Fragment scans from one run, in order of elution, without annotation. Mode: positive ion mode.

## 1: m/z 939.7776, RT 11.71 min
117.1212 [6]
135.1094 [8]
166.1231 [9]
523.3425 [6]
525.3377 [7]
526.3442 [11]
527.3536 [12]
543.3447 [6]
555.3284 [9]
557.3397 [7]
574.3654 [7]
601.3746 [100]
602.3776 [53]
602.4695 [9]
603.3787 [41]
604.3892 [14]
605.3834 [11]
629.3774 [11]
630.3921 [11]
646.4097 [8]
660.4023 [10]
661.4160 [6]
662.4244 [5]
663.3904 [5]
936.8259 [6]
939.7785 [22]

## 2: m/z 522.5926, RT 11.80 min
270.3126 [8]
271.3137 [3]
509.3849 [2]
522.5934 [100]

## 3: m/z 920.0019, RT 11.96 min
452.4361 [11]
476.4670 [11]
477.4957 [14]
490.4764 [7]
491.4834 [21]
492.4869 [8]
502.4825 [9]
503.4853 [11]
504.4846 [9]
506.5114 [14]
507.5180 [14]
518.4780 [11]
519.5302 [14]
520.4847 [7]
521.4710 [8]
531.4998 [9]
535.4998 [10]
535.5309 [12]
536.5042 [8]
549.5233 [11]
563.5372 [19]
564.5447 [7]
578.5672 [21]
579.5478 [10]
580.5430 [10]
591.5457 [22]
592.5410 [8]
604.5507 [18]
607.5533 [11]
609.5501 [7]
622.5762 [10]
651.5957 [18]
863.8984 [10]
902.9932 [11]
918.0113 [14]
920.0013 [100]

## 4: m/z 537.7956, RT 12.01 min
282.2752 [21]
535.6328 [15]
537.7965 [100]

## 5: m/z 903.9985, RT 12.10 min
62.9390 [7]
109.1229 [7]
156.1916 [6]
503.4890 [20]
515.4792 [9]
515.5049 [9]
516.5001 [6]
520.4937 [7]
531.4902 [17]
532.5031 [14]
537.5051 [7]
558.4788 [6]
559.4996 [11]
563.5512 [9]
564.5406 [6]
575.5379 [6]
591.5449 [36]
592.5491 [13]
594.5536 [7]
607.5555 [10]
609.5603 [7]
624.5804 [7]
807.9142 [8]
809.9197 [19]
810.9246 [7]
825.9315 [45]
826.9274 [28]
827.9393 [12]
853.9271 [19]
854.9409 [12]
875.2301 [8]
885.9836 [57]
886.9816 [40]
887.9839 [27]
902.0204 [10]
903.9990 [100]

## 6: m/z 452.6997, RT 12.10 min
200.2974 [21]
228.3406 [9]
243.7323 [6]
284.4365 [6]
313.4791 [6]
450.5823 [5]
452.6994 [100]

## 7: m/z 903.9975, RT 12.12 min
175.2143 [8]
361.7983 [7]
459.4344 [7]
473.4524 [12]
474.4646 [6]
492.4864 [6]
495.5105 [7]
504.4814 [7]
513.4728 [8]
515.4906 [6]
516.4955 [6]
521.5184 [6]
531.4952 [12]
532.4948 [8]
533.5027 [6]
559.4866 [14]
560.5054 [6]
564.5350 [8]
591.4575 [8]
591.5467 [33]
592.5469 [12]
593.5227 [7]
609.5595 [9]
623.5985 [10]
648.6779 [7]
809.9047 [8]
810.9021 [6]
825.9307 [37]
826.9332 [17]
853.9369 [19]
854.9410 [19]
885.9802 [52]
886.9884 [50]
887.9803 [13]
901.9985 [9]
903.9990 [100]

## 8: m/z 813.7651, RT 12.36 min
157.1612 [4]
233.2361 [4]
435.3593 [4]
461.3462 [4]
507.3458 [3]
508.3985 [3]
534.3917 [22]
535.3132 [5]
535.4005 [100]
536.2261 [4]
536.4038 [38]
537.4045 [10]
538.4026 [3]
813.7650 [59]

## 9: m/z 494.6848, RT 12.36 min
240.3277 [8]
242.3123 [4]
364.2620 [6]
494.6849 [100]

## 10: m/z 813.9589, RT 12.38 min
175.2170 [3]
189.1642 [3]
285.3542 [2]
447.4396 [3]
461.4580 [6]
462.4608 [5]
507.5157 [2]
508.5160 [4]
517.5100 [3]
523.7156 [2]
533.4625 [2]
534.5184 [43]
535.3397 [4]
535.5270 [100]
535.6091 [3]
536.5313 [36]
537.5264 [7]
797.6846 [2]
811.8364 [2]
812.0074 [2]
813.9592 [69]

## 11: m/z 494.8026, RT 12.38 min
203.2286 [5]
494.8038 [100]

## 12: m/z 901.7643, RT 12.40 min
117.1184 [8]
260.2466 [8]
291.2917 [6]
477.3711 [6]
503.3634 [11]
531.3755 [9]
533.3835 [6]
545.3855 [9]
550.3938 [7]
565.3739 [7]
566.3822 [6]
567.3534 [6]
590.3925 [7]
591.4025 [12]
592.4123 [9]
626.3935 [6]
627.3896 [16]
823.7214 [8]
824.7206 [9]
825.7296 [6]
851.6779 [6]
851.7263 [13]
852.7258 [6]
854.7366 [6]
883.7379 [19]
884.7551 [8]
885.7609 [6]
899.4897 [9]
899.8641 [10]
901.7626 [100]

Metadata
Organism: Alcyonacea (coral)
Acquired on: maXis 4G
Preparation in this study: Extracts analysed on a maXis 4G Q-TOF mass spectrometer.
Material: coral extract
Method: maXis 4G, LC-MS/MS
Study: SIO coral
Keywords: coral
Repository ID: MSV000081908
